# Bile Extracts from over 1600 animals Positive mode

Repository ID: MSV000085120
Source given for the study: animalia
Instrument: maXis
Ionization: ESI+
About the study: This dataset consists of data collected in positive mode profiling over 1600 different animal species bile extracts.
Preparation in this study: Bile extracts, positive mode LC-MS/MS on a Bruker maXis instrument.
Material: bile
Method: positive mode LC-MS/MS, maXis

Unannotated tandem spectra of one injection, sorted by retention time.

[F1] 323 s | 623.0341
# Peak m/z | abundance
623.027 | 100
540.008 | 99
477.988 | 42
558.015 | 39
475.995 | 29
393.967 | 25
455.985 | 22
415.973 | 17
541.013 | 17
620.315 | 15

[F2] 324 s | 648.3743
# Peak m/z | abundance
261.129 | 100
523.359 | 14
262.131 | 11
147.999 | 4
648.380 | 4
524.370 | 3
282.273 | 3
263.133 | 2
522.381 | 1
410.231 | 1

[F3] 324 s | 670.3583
# Peak m/z | abundance
670.357 | 100
126.020 | 10
283.177 | 9
282.279 | 8
578.277 | 4
133.086 | 4
263.235 | 3
357.204 | 2
283.277 | 2
388.246 | 2

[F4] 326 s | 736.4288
# Peak m/z | abundance
349.181 | 100
350.183 | 13
611.413 | 11
736.427 | 10
612.420 | 4
351.190 | 3
399.208 | 3
383.219 | 3
126.020 | 3
353.276 | 2

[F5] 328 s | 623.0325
# Peak m/z | abundance
623.032 | 100
540.005 | 98
477.988 | 37
558.022 | 36
475.995 | 28
393.969 | 19
413.974 | 15
455.991 | 13
541.013 | 11
331.950 | 10

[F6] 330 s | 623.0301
# Peak m/z | abundance
623.032 | 100
540.007 | 94
477.991 | 44
393.970 | 21
475.996 | 20
558.018 | 18
413.979 | 16
455.985 | 14
415.969 | 11
331.954 | 11

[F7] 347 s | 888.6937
# Peak m/z | abundance
415.318 | 100
397.308 | 90
385.307 | 74
367.296 | 73
473.331 | 42
468.366 | 41
398.313 | 30
416.322 | 26
386.309 | 17
469.360 | 17

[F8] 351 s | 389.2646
# Peak m/z | abundance
389.263 | 100
149.021 | 33
371.261 | 19
387.223 | 12
235.100 | 9
233.115 | 8
155.088 | 7
387.190 | 7
152.058 | 7
147.111 | 6

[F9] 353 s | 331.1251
# Peak m/z | abundance
271.067 | 100
272.054 | 58
254.040 | 39
226.048 | 36
198.052 | 30
289.075 | 17
287.066 | 16
176.065 | 7
227.050 | 6
178.045 | 5

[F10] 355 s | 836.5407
# Peak m/z | abundance
459.244 | 100
518.321 | 93
104.104 | 39
460.250 | 29
519.323 | 29
520.328 | 7
389.233 | 7
184.070 | 5
836.551 | 5
417.271 | 4

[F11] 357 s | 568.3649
# Peak m/z | abundance
566.289 | 100
184.072 | 39
532.346 | 37
126.021 | 32
213.125 | 26
201.160 | 19
104.105 | 19
135.111 | 19
407.326 | 19
215.181 | 18

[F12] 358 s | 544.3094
# Peak m/z | abundance
148.002 | 100
146.979 | 32
184.070 | 25
339.288 | 23
419.286 | 14
485.259 | 10
150.000 | 9
418.313 | 6
135.115 | 6
147.956 | 5

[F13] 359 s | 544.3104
# Peak m/z | abundance
148.001 | 100
544.308 | 21
419.288 | 15
142.935 | 12
485.275 | 7
184.069 | 7
485.255 | 6
418.294 | 5
104.107 | 5
420.296 | 4

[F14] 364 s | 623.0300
# Peak m/z | abundance
623.031 | 100
540.001 | 97
477.988 | 39
558.018 | 31
475.993 | 21
393.969 | 20
455.991 | 19
415.969 | 14
541.015 | 14
413.978 | 13

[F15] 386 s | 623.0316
# Peak m/z | abundance
540.006 | 100
623.031 | 87
477.989 | 40
558.017 | 30
455.990 | 25
475.995 | 19
331.951 | 18
393.971 | 15
415.971 | 15
413.976 | 11

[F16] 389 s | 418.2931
# Peak m/z | abundance
136.074 | 100
165.051 | 70
182.078 | 55
123.043 | 27
147.044 | 13
119.045 | 13
219.210 | 9
147.119 | 9
95.088 | 9
418.289 | 7

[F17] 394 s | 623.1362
# Peak m/z | abundance
540.010 | 100
623.138 | 78
477.988 | 42
558.019 | 31
475.990 | 21
605.124 | 20
603.133 | 20
455.984 | 20
393.966 | 18
331.952 | 16

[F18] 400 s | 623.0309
# Peak m/z | abundance
623.031 | 100
540.007 | 91
477.988 | 43
558.018 | 29
455.986 | 20
475.995 | 19
393.964 | 17
415.967 | 13
413.978 | 13
541.014 | 13

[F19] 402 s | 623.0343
# Peak m/z | abundance
540.009 | 100
623.031 | 97
558.014 | 39
477.988 | 35
322.272 | 32
475.994 | 22
393.969 | 21
415.970 | 20
455.985 | 18
413.980 | 16

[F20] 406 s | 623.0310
# Peak m/z | abundance
623.028 | 100
540.007 | 98
477.986 | 46
321.237 | 40
322.266 | 32
558.016 | 29
475.989 | 27
393.967 | 26
455.983 | 18
331.951 | 15

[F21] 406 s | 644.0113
# Peak m/z | abundance
343.221 | 100
344.222 | 18
321.243 | 17
469.363 | 11
322.268 | 10
345.235 | 8
147.998 | 4
527.262 | 4
172.029 | 4
345.165 | 4

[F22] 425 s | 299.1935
# Peak m/z | abundance
279.074 | 100
264.051 | 20
297.076 | 15
280.074 | 13
220.208 | 10
259.063 | 9
239.059 | 7
149.133 | 6
277.058 | 6
299.196 | 6

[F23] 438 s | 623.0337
# Peak m/z | abundance
540.006 | 100
623.033 | 94
477.994 | 37
558.016 | 28
393.969 | 24
475.997 | 21
455.984 | 18
331.954 | 16
413.975 | 15
415.971 | 15

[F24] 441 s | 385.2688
# Peak m/z | abundance
385.269 | 100
184.074 | 12
344.272 | 10
343.222 | 9
120.061 | 8
135.115 | 8
185.070 | 6
355.112 | 6
147.071 | 6
292.248 | 6

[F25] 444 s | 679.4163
# Peak m/z | abundance
679.416 | 100
375.221 | 19
349.212 | 14
184.070 | 8
351.231 | 7
373.204 | 7
677.424 | 6
350.304 | 6
376.229 | 6
350.207 | 5

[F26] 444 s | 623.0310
# Peak m/z | abundance
540.004 | 100
623.030 | 90
477.984 | 38
558.017 | 35
475.995 | 26
393.973 | 23
455.990 | 23
415.974 | 15
413.973 | 12
351.961 | 12

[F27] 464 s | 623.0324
# Peak m/z | abundance
623.031 | 100
540.008 | 89
477.987 | 48
558.017 | 29
393.974 | 25
475.992 | 23
455.990 | 20
415.968 | 16
541.018 | 15
331.955 | 15

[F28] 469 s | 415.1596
# Peak m/z | abundance
373.117 | 100
355.098 | 94
374.116 | 17
356.099 | 15
396.360 | 9
120.083 | 7
355.048 | 6
135.009 | 6
373.031 | 6
374.035 | 5

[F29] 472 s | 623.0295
# Peak m/z | abundance
623.032 | 100
540.001 | 90
477.992 | 40
558.024 | 35
475.993 | 33
393.974 | 26
455.984 | 24
415.968 | 17
331.949 | 17
413.974 | 16

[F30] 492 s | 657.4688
# Peak m/z | abundance
657.463 | 100
655.456 | 50
373.199 | 27
375.212 | 26
357.206 | 11
655.367 | 8
374.206 | 8
225.072 | 6
206.145 | 5
637.462 | 5

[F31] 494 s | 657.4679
# Peak m/z | abundance
657.469 | 100
655.451 | 45
375.215 | 29
373.196 | 25
376.219 | 13
374.192 | 9
655.336 | 8
654.435 | 8
206.139 | 8
357.214 | 8

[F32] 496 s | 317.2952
# Peak m/z | abundance
317.293 | 100
109.074 | 29
121.072 | 16
135.091 | 14
163.121 | 12
149.100 | 9
177.142 | 8
125.069 | 6
205.175 | 5
233.197 | 5

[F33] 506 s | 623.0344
# Peak m/z | abundance
540.005 | 100
623.028 | 95
393.961 | 29
455.987 | 28
476.001 | 27
558.017 | 24
477.990 | 24
413.968 | 15
247.936 | 12
269.937 | 12

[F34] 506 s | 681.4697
# Peak m/z | abundance
681.470 | 100
184.073 | 67
399.212 | 38
397.190 | 25
375.211 | 15
679.444 | 15
663.455 | 12
375.166 | 10
200.947 | 9
185.079 | 8

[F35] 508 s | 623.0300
# Peak m/z | abundance
623.032 | 100
540.005 | 91
475.990 | 31
558.022 | 27
477.983 | 27
393.972 | 27
539.937 | 21
455.979 | 17
331.955 | 16
289.941 | 14

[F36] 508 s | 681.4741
# Peak m/z | abundance
681.473 | 100
399.214 | 63
184.071 | 37
679.454 | 24
397.196 | 17
375.208 | 17
401.230 | 14
400.218 | 11
663.451 | 10
375.185 | 10

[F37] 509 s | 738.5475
# Peak m/z | abundance
738.547 | 100
184.073 | 77
185.077 | 20
226.950 | 15
135.003 | 11
270.967 | 11
679.457 | 10
558.488 | 9
681.461 | 8
200.947 | 8

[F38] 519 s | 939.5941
# Peak m/z | abundance
939.599 | 100
937.588 | 10
226.948 | 8
200.951 | 5
937.436 | 3
306.962 | 2
671.466 | 2
270.972 | 2
936.567 | 2
305.988 | 2

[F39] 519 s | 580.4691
# Peak m/z | abundance
580.471 | 100
564.533 | 49
254.281 | 38
534.520 | 34
546.514 | 25
236.241 | 17
535.533 | 17
488.527 | 17
565.538 | 15
518.520 | 13

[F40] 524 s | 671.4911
# Peak m/z | abundance
671.485 | 100
389.229 | 40
669.469 | 39
311.294 | 13
226.943 | 12
417.270 | 11
390.228 | 10
200.946 | 10
347.286 | 9
387.219 | 9

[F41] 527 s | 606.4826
# Peak m/z | abundance
200.949 | 100
606.484 | 76
336.921 | 15
604.489 | 10
226.959 | 9
158.960 | 9
264.268 | 7
134.987 | 5

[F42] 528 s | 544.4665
# Peak m/z | abundance
544.470 | 100
134.999 | 27
541.555 | 14
270.976 | 9
226.876 | 8
542.521 | 7
216.922 | 6
200.947 | 6
363.326 | 6
526.461 | 5

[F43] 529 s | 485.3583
# Peak m/z | abundance
485.357 | 100
107.080 | 4
184.889 | 4
465.419 | 4
216.903 | 4
483.424 | 4
483.145 | 3
483.371 | 3

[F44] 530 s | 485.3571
# Peak m/z | abundance
485.356 | 100
185.885 | 6
163.054 | 5
483.247 | 5

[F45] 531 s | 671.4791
# Peak m/z | abundance
671.480 | 100
389.227 | 77
390.228 | 22
669.475 | 18
669.415 | 15
200.954 | 12
184.073 | 10
389.133 | 10
200.932 | 10
270.975 | 8

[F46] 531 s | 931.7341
# Peak m/z | abundance
485.357 | 100
486.362 | 34
226.950 | 15
486.294 | 7
158.964 | 5
297.073 | 5
336.923 | 5
244.980 | 4
469.373 | 4
522.775 | 3

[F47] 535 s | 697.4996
# Peak m/z | abundance
697.499 | 100
415.242 | 47
695.481 | 42
413.225 | 19
632.501 | 19
417.254 | 15
414.220 | 12
416.236 | 11
200.944 | 11
184.072 | 8

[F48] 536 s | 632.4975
# Peak m/z | abundance
632.500 | 100
226.951 | 13
158.962 | 10
349.226 | 6
226.887 | 4
107.048 | 4
629.480 | 3
374.234 | 3
111.076 | 2
234.950 | 2

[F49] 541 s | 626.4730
# Peak m/z | abundance
558.485 | 100
559.487 | 53
560.480 | 8
226.949 | 7
343.215 | 7
158.963 | 5
559.410 | 5
216.922 | 4
623.026 | 4
558.328 | 3

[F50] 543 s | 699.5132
# Peak m/z | abundance
699.523 | 100
417.258 | 44
226.951 | 43
184.068 | 41
697.484 | 26
158.957 | 20
415.237 | 16
696.489 | 12
135.002 | 10
417.216 | 10

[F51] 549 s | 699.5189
# Peak m/z | abundance
417.258 | 100
699.522 | 76
226.955 | 49
184.073 | 45
697.498 | 20
158.959 | 20
200.950 | 17
418.257 | 14
415.232 | 14
135.003 | 12

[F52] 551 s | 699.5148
# Peak m/z | abundance
699.519 | 100
417.259 | 58
697.500 | 18
418.259 | 14
226.947 | 12
375.213 | 10
657.421 | 5
419.276 | 5
657.474 | 5
303.191 | 4

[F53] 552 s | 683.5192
# Peak m/z | abundance
683.525 | 100
401.264 | 64
681.491 | 38
399.247 | 28
402.279 | 18
401.209 | 15
402.251 | 13
400.249 | 10
301.172 | 10
341.208 | 7

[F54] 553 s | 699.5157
# Peak m/z | abundance
699.520 | 100
417.261 | 37
697.499 | 13
226.950 | 13
418.263 | 11
657.469 | 9
658.471 | 5
184.070 | 4
415.241 | 3
573.512 | 3

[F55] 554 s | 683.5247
# Peak m/z | abundance
683.520 | 100
401.265 | 37
681.500 | 37
399.245 | 18
402.268 | 13
261.141 | 11
639.483 | 7
641.480 | 7
400.238 | 6
301.177 | 5

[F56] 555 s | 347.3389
# Peak m/z | abundance
347.340 | 100
137.106 | 17
165.141 | 9
291.276 | 8
304.287 | 7
123.089 | 7
292.298 | 6
276.253 | 6
210.048 | 5
137.067 | 5

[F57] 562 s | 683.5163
# Peak m/z | abundance
683.526 | 100
401.261 | 87
402.268 | 35
560.495 | 30
561.511 | 20
181.084 | 18
399.245 | 15
681.474 | 14
287.154 | 13
641.486 | 13

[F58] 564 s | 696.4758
# Peak m/z | abundance
560.498 | 100
561.508 | 39
562.512 | 13
226.953 | 9
693.497 | 4
311.289 | 4
417.261 | 4
216.920 | 3
200.946 | 3
560.333 | 3

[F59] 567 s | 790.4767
# Peak m/z | abundance
158.962 | 100
226.947 | 63
586.514 | 33
184.071 | 21
587.515 | 16
244.973 | 8
666.464 | 8
185.072 | 8
159.972 | 7
216.922 | 7

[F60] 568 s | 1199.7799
# Peak m/z | abundance
1199.780 | 100
1197.759 | 10
1197.694 | 6
226.951 | 4
430.911 | 3
362.921 | 2
725.523 | 2
789.482 | 2
168.064 | 1
1197.577 | 1

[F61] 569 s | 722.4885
# Peak m/z | abundance
586.512 | 100
587.520 | 46
542.487 | 15
244.982 | 10
685.416 | 8
200.954 | 8
586.384 | 8
666.504 | 6
134.999 | 6
588.492 | 5

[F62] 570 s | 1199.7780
# Peak m/z | abundance
1199.775 | 100
226.954 | 8
1197.731 | 7
430.919 | 6
362.926 | 5
294.938 | 4
1195.829 | 3
362.885 | 3
586.533 | 3
158.957 | 2

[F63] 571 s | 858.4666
# Peak m/z | abundance
226.951 | 100
158.964 | 36
586.524 | 25
587.503 | 13
200.959 | 12
794.588 | 12
227.961 | 9
380.944 | 7
252.873 | 7
244.968 | 7

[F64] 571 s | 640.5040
# Peak m/z | abundance
200.951 | 100
357.233 | 81
311.299 | 55
226.950 | 51
216.922 | 48
134.997 | 48
357.151 | 36
159.977 | 31
283.245 | 30
637.465 | 27

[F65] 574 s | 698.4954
# Peak m/z | abundance
562.521 | 100
563.519 | 44
560.495 | 20
226.952 | 17
645.367 | 17
561.481 | 10
564.521 | 10
134.999 | 8
158.959 | 8
200.957 | 6

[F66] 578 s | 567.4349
# Peak m/z | abundance
567.433 | 100
226.948 | 76
158.961 | 56
264.266 | 32
265.272 | 15
284.287 | 12
282.277 | 8
266.277 | 8
548.510 | 7
283.272 | 7

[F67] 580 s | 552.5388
# Peak m/z | abundance
550.629 | 100
264.263 | 76
236.235 | 62
250.249 | 44
550.571 | 31
265.265 | 24
224.237 | 18
282.275 | 15
226.954 | 13
158.962 | 13

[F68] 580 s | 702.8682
# Peak m/z | abundance
226.950 | 100
184.070 | 89
158.961 | 24
185.074 | 9
574.524 | 8
362.920 | 6
227.955 | 6
124.998 | 6
200.952 | 5
294.944 | 5

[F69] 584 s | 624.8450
# Peak m/z | abundance
622.036 | 100
226.950 | 48
216.922 | 27
158.963 | 26
623.042 | 14
539.996 | 13
623.010 | 13
340.362 | 12
218.917 | 10
621.947 | 9

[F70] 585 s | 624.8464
# Peak m/z | abundance
622.027 | 100
226.947 | 30
216.922 | 26
158.960 | 23
540.003 | 13
623.048 | 11
477.983 | 11
340.360 | 9
558.019 | 8
455.996 | 7

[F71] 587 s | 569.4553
# Peak m/z | abundance
569.454 | 100
226.949 | 41
158.964 | 29
158.933 | 6
567.441 | 5
162.056 | 5
227.957 | 4
200.956 | 3
227.935 | 2
284.291 | 2

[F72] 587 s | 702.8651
# Peak m/z | abundance
226.952 | 100
184.073 | 41
158.960 | 17
362.921 | 7
227.947 | 6
200.946 | 6
341.248 | 4
294.936 | 4
185.069 | 4
699.500 | 3

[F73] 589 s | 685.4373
# Peak m/z | abundance
685.433 | 100

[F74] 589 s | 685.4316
# Peak m/z | abundance
685.432 | 100

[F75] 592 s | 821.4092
# Peak m/z | abundance
685.430 | 100
686.436 | 50
687.440 | 16
226.953 | 14
158.958 | 7
258.955 | 4
685.230 | 4
157.079 | 4
162.101 | 4
216.927 | 3

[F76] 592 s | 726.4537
# Peak m/z | abundance
685.430 | 100
686.434 | 49
687.440 | 12
726.454 | 2
688.442 | 1
703.444 | 1

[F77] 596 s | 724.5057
# Peak m/z | abundance
685.432 | 100
588.530 | 33
686.437 | 32
589.530 | 13
687.441 | 5
686.308 | 3
685.247 | 2
590.539 | 2
666.490 | 2
590.503 | 2

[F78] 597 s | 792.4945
# Peak m/z | abundance
226.949 | 100
158.961 | 96
588.538 | 27
589.532 | 12
158.932 | 8
216.926 | 6
130.155 | 6
200.955 | 5
218.918 | 5
314.990 | 4

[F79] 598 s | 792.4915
# Peak m/z | abundance
158.962 | 100
226.949 | 88
588.534 | 35
589.531 | 18
216.923 | 16
666.500 | 12
589.493 | 11
725.548 | 9
146.974 | 8
218.918 | 7

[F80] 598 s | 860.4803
# Peak m/z | abundance
226.950 | 100
158.963 | 26
588.529 | 17
589.536 | 7
216.924 | 5
294.934 | 5
198.129 | 4
228.953 | 4
270.978 | 4
227.952 | 3

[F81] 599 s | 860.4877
# Peak m/z | abundance
226.951 | 100
158.963 | 34
588.524 | 18
198.130 | 12
199.130 | 8
270.983 | 7
430.911 | 7
589.546 | 7
294.932 | 7
314.997 | 7

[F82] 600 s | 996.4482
# Peak m/z | abundance
226.947 | 100
158.962 | 20
270.974 | 16
362.923 | 11
294.923 | 9
135.001 | 7
380.957 | 7
216.920 | 7
430.919 | 7
298.021 | 6

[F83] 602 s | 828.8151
# Peak m/z | abundance
226.950 | 100
216.918 | 22
200.951 | 16
270.986 | 14
134.999 | 13
352.880 | 13
362.915 | 12
420.865 | 12
294.928 | 11
825.637 | 10

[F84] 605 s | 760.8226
# Peak m/z | abundance
226.947 | 100
184.072 | 71
216.922 | 40
352.896 | 27
218.916 | 17
200.948 | 16
362.935 | 11
286.905 | 10
185.063 | 9
135.004 | 9

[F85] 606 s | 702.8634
# Peak m/z | abundance
226.950 | 100
184.073 | 24
158.966 | 21
294.941 | 5
362.920 | 5
227.952 | 5
634.558 | 5
226.886 | 4
430.889 | 3
135.000 | 3

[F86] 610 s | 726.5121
# Peak m/z | abundance
590.547 | 100
685.429 | 42
686.440 | 28
591.545 | 25
588.526 | 11
226.950 | 10
542.494 | 9
592.555 | 9
216.915 | 6
589.520 | 6

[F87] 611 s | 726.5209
# Peak m/z | abundance
590.544 | 100
685.434 | 64
591.549 | 39
686.437 | 33
226.945 | 20
588.540 | 15
542.489 | 10
592.555 | 9
666.480 | 9
687.436 | 8

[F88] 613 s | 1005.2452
# Peak m/z | abundance
1005.239 | 100
1003.243 | 83
226.949 | 48
362.928 | 22
437.191 | 15
270.963 | 10
227.953 | 10
1003.024 | 10
472.910 | 9
336.911 | 9

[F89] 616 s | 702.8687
# Peak m/z | abundance
226.950 | 100
158.962 | 30
184.073 | 24
227.963 | 6
294.932 | 6
362.921 | 5
430.918 | 4
185.076 | 3
499.862 | 2
634.561 | 2

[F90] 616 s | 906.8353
# Peak m/z | abundance
226.949 | 100
362.927 | 30
430.887 | 17
430.917 | 14
158.962 | 14
294.938 | 14
200.956 | 13
270.978 | 8
134.996 | 6
363.936 | 5

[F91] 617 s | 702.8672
# Peak m/z | abundance
226.952 | 100
184.075 | 22
158.961 | 22
362.927 | 13
294.939 | 5
162.049 | 3
295.949 | 3
185.075 | 3
227.956 | 2
634.552 | 2

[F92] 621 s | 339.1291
# Peak m/z | abundance
279.070 | 100
297.077 | 71
280.073 | 21
298.089 | 15
135.001 | 11
279.017 | 6
264.054 | 5
257.069 | 3
277.079 | 3
297.000 | 3

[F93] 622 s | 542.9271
# Peak m/z | abundance
135.002 | 100
200.949 | 59
270.963 | 14
311.294 | 11
256.264 | 11
284.273 | 9
226.943 | 9
202.990 | 8
204.975 | 7
302.301 | 5

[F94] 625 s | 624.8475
# Peak m/z | abundance
622.028 | 100
226.949 | 63
216.921 | 33
158.964 | 20
623.036 | 19
540.008 | 16
200.950 | 13
622.996 | 12
477.963 | 8
218.910 | 8

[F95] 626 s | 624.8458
# Peak m/z | abundance
622.024 | 100
623.036 | 26
158.959 | 26
226.946 | 26
216.919 | 21
200.951 | 14
540.007 | 13
134.993 | 9
477.993 | 7
340.357 | 6

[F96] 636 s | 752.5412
# Peak m/z | abundance
616.565 | 100
617.566 | 47
709.374 | 28
711.380 | 21
226.949 | 10
618.575 | 10
216.929 | 10
616.435 | 8
710.397 | 8
712.375 | 8

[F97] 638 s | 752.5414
# Peak m/z | abundance
616.563 | 100
709.385 | 80
617.565 | 38
711.385 | 36
710.389 | 33
712.386 | 13
226.947 | 12
616.463 | 11
713.390 | 9
618.570 | 7

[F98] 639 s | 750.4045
# Peak m/z | abundance
709.380 | 100
616.564 | 84
711.378 | 49
710.378 | 38
617.563 | 32
712.381 | 12
618.567 | 8
712.336 | 8
226.951 | 7
270.973 | 6

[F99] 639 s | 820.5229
# Peak m/z | abundance
158.963 | 100
226.950 | 72
616.560 | 19
617.535 | 11
216.923 | 9
226.915 | 8
617.601 | 6
200.953 | 6
270.955 | 6
270.977 | 5

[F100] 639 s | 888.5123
# Peak m/z | abundance
226.951 | 100
158.963 | 32
616.558 | 19
294.936 | 9
617.569 | 9
227.942 | 6
200.953 | 5
270.970 | 5
430.925 | 4
616.476 | 3

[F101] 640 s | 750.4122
# Peak m/z | abundance
709.380 | 100
616.562 | 59
711.382 | 53
710.382 | 43
617.569 | 26
712.376 | 16
270.974 | 12
226.952 | 9
710.305 | 8
709.235 | 7

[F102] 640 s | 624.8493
# Peak m/z | abundance
622.029 | 100
216.919 | 34
226.947 | 25
623.029 | 19
158.965 | 17
540.005 | 17
558.018 | 11
200.951 | 11
622.944 | 10
218.919 | 8

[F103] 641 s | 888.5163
# Peak m/z | abundance
226.950 | 100
158.964 | 34
616.562 | 14
270.982 | 7
294.940 | 6
226.890 | 6
617.547 | 6
227.951 | 5
617.581 | 5
616.484 | 4

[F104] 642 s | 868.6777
# Peak m/z | abundance
226.951 | 100
868.686 | 47
362.916 | 19
158.961 | 17
460.858 | 8
200.939 | 8
260.954 | 7
865.633 | 7
392.837 | 6
612.472 | 6

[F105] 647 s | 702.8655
# Peak m/z | abundance
226.950 | 100
158.965 | 29
184.070 | 15
227.952 | 8
294.941 | 7
421.273 | 7
362.924 | 6
362.906 | 6
226.887 | 6
245.218 | 4

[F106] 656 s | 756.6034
# Peak m/z | abundance
688.621 | 100
689.627 | 35
226.952 | 32
618.584 | 31
158.960 | 20
184.071 | 17
690.628 | 17
619.546 | 15
135.004 | 12
689.552 | 11

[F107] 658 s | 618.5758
# Peak m/z | abundance
618.570 | 100
616.559 | 32
477.988 | 15
226.950 | 13
200.952 | 12
540.000 | 10
616.500 | 10
475.996 | 8
393.970 | 7
300.127 | 7

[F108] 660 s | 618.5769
# Peak m/z | abundance
618.583 | 100
616.541 | 29
540.003 | 27
477.989 | 17
616.579 | 17
226.947 | 8
333.947 | 8
477.906 | 7
290.917 | 7
274.907 | 6

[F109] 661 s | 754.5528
# Peak m/z | abundance
618.573 | 100
688.610 | 48
619.574 | 39
226.945 | 20
689.630 | 15
200.951 | 14
689.579 | 11
711.368 | 11
711.311 | 10
619.501 | 9

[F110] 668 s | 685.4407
# Peak m/z | abundance
685.433 | 100
226.950 | 27
618.573 | 22
619.594 | 11
270.964 | 10
619.557 | 8
135.002 | 7
343.231 | 7
343.202 | 6
683.425 | 6

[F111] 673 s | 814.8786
# Peak m/z | abundance
270.977 | 100
226.947 | 35
200.948 | 31
134.999 | 26
336.924 | 15
474.932 | 10
406.954 | 10
184.074 | 9
362.909 | 6
338.958 | 6

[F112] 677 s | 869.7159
# Peak m/z | abundance
226.951 | 100
869.713 | 43
158.958 | 22
270.972 | 18
294.940 | 17
867.715 | 13
430.922 | 9
324.877 | 8
227.954 | 8
528.863 | 8

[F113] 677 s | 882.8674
# Peak m/z | abundance
270.977 | 100
226.952 | 32
135.001 | 26
474.941 | 18
336.928 | 13
406.958 | 13
200.946 | 11
404.927 | 9
338.959 | 7
270.892 | 7

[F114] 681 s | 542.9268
# Peak m/z | abundance
135.001 | 100
200.950 | 44
270.973 | 30
134.014 | 15
202.986 | 14
158.962 | 11
256.272 | 9
540.532 | 8
311.305 | 8
135.998 | 8

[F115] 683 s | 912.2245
# Peak m/z | abundance
912.220 | 100
226.949 | 70
135.003 | 18
239.095 | 18
362.931 | 17
200.955 | 16
270.988 | 15
843.708 | 14
356.051 | 14
158.960 | 14

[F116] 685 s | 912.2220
# Peak m/z | abundance
912.219 | 100
226.947 | 39
432.096 | 11
158.962 | 11
357.063 | 10
359.027 | 10
227.945 | 10
362.928 | 10
240.099 | 9
356.072 | 8

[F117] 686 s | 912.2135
# Peak m/z | abundance
912.214 | 100
226.949 | 44
360.033 | 9
355.044 | 9
355.080 | 9
362.921 | 9
299.047 | 9
429.104 | 8
430.917 | 8
298.027 | 7

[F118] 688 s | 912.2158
# Peak m/z | abundance
912.212 | 100
226.952 | 56
239.090 | 20
158.960 | 19
356.060 | 15
299.061 | 13
240.089 | 11
360.021 | 10
432.100 | 10
431.071 | 9
